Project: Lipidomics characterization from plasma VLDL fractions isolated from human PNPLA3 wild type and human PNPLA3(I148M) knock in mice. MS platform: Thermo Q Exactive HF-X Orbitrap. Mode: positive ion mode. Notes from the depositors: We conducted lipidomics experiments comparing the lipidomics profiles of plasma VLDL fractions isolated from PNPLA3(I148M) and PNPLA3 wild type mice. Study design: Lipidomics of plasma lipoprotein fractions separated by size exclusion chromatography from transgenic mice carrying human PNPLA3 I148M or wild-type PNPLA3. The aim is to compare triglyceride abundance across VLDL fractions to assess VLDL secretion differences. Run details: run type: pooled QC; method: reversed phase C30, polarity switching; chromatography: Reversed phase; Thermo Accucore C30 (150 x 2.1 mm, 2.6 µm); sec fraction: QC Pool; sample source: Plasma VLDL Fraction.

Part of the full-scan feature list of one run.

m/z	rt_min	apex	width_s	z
758.794	22.37	2.0e5	35	-
534.544	22.37	1.9e5	4	-
249.170	22.37	1.8e5	13	-
395.350	22.38	6.4e5	238	-
648.629	22.38	2.4e5	9	-
531.525	22.38	2.1e5	15	-
577.512	22.38	1.9e5	2	-
311.144	22.38	1.8e5	4	-
801.817	22.39	3.7e5	112	-
1072.061	22.39	2.6e5	27	-
210.160	22.39	2.4e5	14	-
594.571	22.39	1.8e5	6	-
248.124	22.39	1.8e5	4	-
959.882	22.40	5.5e5	6	1
867.821	22.40	3.7e5	5	-
350.298	22.40	3.6e5	225	-
335.978	22.40	2.0e5	2	-
897.945	22.40	1.9e5	5	-
285.167	22.41	2.6e5	12	-
235.130	22.41	2.1e5	25	-
629.634	22.41	2.3e5	36	-
694.689	22.42	4.5e5	147	-
510.404	22.42	3.1e5	76	-
1128.124	22.42	2.0e5	7	-
866.816	22.43	5.6e5	6	-
810.791	22.43	5.1e5	5	1
919.851	22.43	3.4e5	4	-
235.155	22.43	2.1e5	28	-
834.846	22.43	2.0e5	7	-
265.202	22.43	1.8e5	5	-
703.688	22.44	6.7e5	32	-
215.175	22.44	1.9e5	21	-
246.120	22.44	1.8e5	9	-
430.364	22.44	2.4e5	20	-
233.078	22.44	2.3e5	22	-
1096.108	22.44	2.2e5	2	-
421.351	22.45	2.2e5	16	-
219.145	22.45	2.0e5	7	-
556.442	22.45	1.8e5	18	-
371.277	22.46	3.6e5	25	-
730.684	22.46	3.5e5	24	-
746.675	22.46	3.4e5	23	1
431.384	22.46	2.1e5	9	-
985.883	22.47	6.9e5	99	1
704.692	22.47	3.4e5	56	-
1023.041	22.48	1.9e5	3	-
1028.010	22.48	2.4e5	37	-
1097.112	22.48	1.8e5	10	-
355.281	22.49	3.7e5	20	-
1009.061	22.49	2.7e5	24	-
914.854	22.50	3.0e5	6	1
413.266	22.50	2.4e5	20	-
1057.045	22.50	2.0e5	12	-
757.692	22.50	2.0e5	20	-
202.144	22.50	1.9e5	4	-
658.510	22.50	1.8e5	5	-
1183.185	22.50	1.8e5	5	-
938.010	22.51	5.2e5	23	1
875.754	22.51	3.4e5	17	-
981.030	22.51	2.9e5	49	-
328.253	22.51	2.0e5	16	-
886.913	22.51	2.0e5	22	-
766.718	22.51	1.8e5	12	-
964.865	22.52	5.5e5	7	1
1077.160	22.52	3.0e5	22	-
695.692	22.52	2.6e5	53	-
313.116	22.52	2.1e5	3	-
289.162	22.52	1.9e5	3	-
726.611	22.52	1.9e5	6	-
308.243	22.52	1.8e5	5	-
952.999	22.52	2.9e5	20	-
956.864	22.52	2.0e5	3	-
250.177	22.53	6.4e5	20	-
406.329	22.53	3.0e5	20	-
392.313	22.53	2.7e5	21	-
659.602	22.53	1.8e5	12	-
717.613	22.54	2.7e5	11	-
1105.191	22.54	2.0e5	10	-
750.752	22.55	3.4e5	105	-
970.002	22.55	2.5e5	14	-
769.692	22.55	2.4e5	17	-
984.987	22.55	2.3e5	21	-
283.224	22.55	2.3e5	20	-
752.521	22.55	2.3e5	22	-
265.127	22.55	2.1e5	5	-
341.266	22.55	1.9e5	7	-
758.221	22.55	1.9e5	12	-
786.686	22.56	4.1e5	23	-
350.266	22.56	2.7e5	20	-
272.154	22.56	2.5e5	20	-
830.852	22.56	1.8e5	13	-
275.123	22.56	3.1e5	24	-
982.036	22.56	2.4e5	23	-
1084.073	22.56	2.4e5	23	-
1057.046	22.56	1.9e5	4	-
733.724	22.58	2.1e5	5	-
979.014	22.58	1.9e5	6	-
397.382	22.59	6.4e5	6	1
310.235	22.59	5.4e5	19	-
746.662	22.59	3.3e5	9	-
